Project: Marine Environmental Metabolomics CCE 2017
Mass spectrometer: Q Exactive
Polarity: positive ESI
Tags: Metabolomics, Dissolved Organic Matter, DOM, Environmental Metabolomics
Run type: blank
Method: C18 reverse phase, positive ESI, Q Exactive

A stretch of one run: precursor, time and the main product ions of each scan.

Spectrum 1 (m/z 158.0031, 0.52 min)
Mass	78.997	97.008	106.992	125.003	148.019	158.003
I(rel)	89	450	413	999	15	19

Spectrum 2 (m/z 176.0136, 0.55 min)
Mass	78.997	97.008	106.992	120.024	125.003	130.008	148.019	152.939	158.003	166.029	176.014
I(rel)	41	255	408	10	999	18	39	14	253	16	160

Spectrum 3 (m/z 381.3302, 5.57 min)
Mass	95.016	113.016	129.048	131.027	145.043	147.022	347.287	357.758	363.320	365.299	381.330
I(rel)	9	11	128	15	199	10	31	7	65	41	999

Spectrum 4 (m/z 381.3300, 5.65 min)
Mass	94.991	95.016	113.017	129.048	131.028	145.043	147.022	171.064	244.180	347.287	363.319	365.297	381.330
I(rel)	5	8	23	126	8	175	8	6	5	23	69	34	999

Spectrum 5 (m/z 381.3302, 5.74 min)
Mass	95.016	113.017	129.048	131.027	145.043	147.022	313.259	347.287	363.320	365.298	381.330
I(rel)	7	7	118	33	186	8	5	24	70	25	999

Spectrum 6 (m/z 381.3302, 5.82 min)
Mass	113.017	129.048	131.027	145.043	147.022	347.288	363.320	365.298	381.330
I(rel)	23	142	24	200	18	28	71	51	999

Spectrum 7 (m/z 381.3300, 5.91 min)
Mass	113.017	129.048	131.027	145.043	147.022	347.288	363.319	365.300	381.330
I(rel)	11	131	17	187	11	20	69	40	999

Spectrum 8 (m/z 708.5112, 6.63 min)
Mass	327.078	383.141	439.204	440.206	441.210	495.266	496.271	497.274	551.329	552.333	553.335	607.392	609.400	663.454	665.465
I(rel)	83	215	457	27	11	999	51	62	429	11	22	417	30	286	43

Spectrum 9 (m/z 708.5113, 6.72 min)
Mass	138.085	227.201	286.290	327.077	383.141	439.204	440.211	495.266	496.268	497.273	551.329	551.392	552.330	553.337	607.392	609.396	663.454
I(rel)	11	15	12	76	260	432	23	999	51	64	511	14	17	25	455	13	343

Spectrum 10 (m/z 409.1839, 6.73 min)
Mass	76.986	89.042	116.053	128.143	130.068	172.116	198.837	204.088	237.779	309.729	329.755	369.989
I(rel)	11	47	811	20	14	999	11	234	11	13	12	12

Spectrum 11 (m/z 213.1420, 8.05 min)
Mass	88.076	95.016	113.017	129.048	131.027	145.043	147.022	179.100	195.131	197.111	213.142
I(rel)	8	7	15	205	58	324	28	70	213	94	999

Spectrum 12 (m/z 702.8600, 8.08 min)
Mass	90.977	158.964	226.952	294.939	362.927	430.915
I(rel)	299	403	999	55	213	63

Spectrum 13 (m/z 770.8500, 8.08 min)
Mass	90.977	158.964	216.923	226.952	294.939	362.927	430.915
I(rel)	262	369	16	999	49	280	119

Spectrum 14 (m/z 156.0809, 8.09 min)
Mass	83.049	84.960	90.948	91.948	103.010	108.958	113.964	114.966	131.975	132.977	150.962	156.081
I(rel)	5	5	67	23	6	12	141	118	73	73	12	999
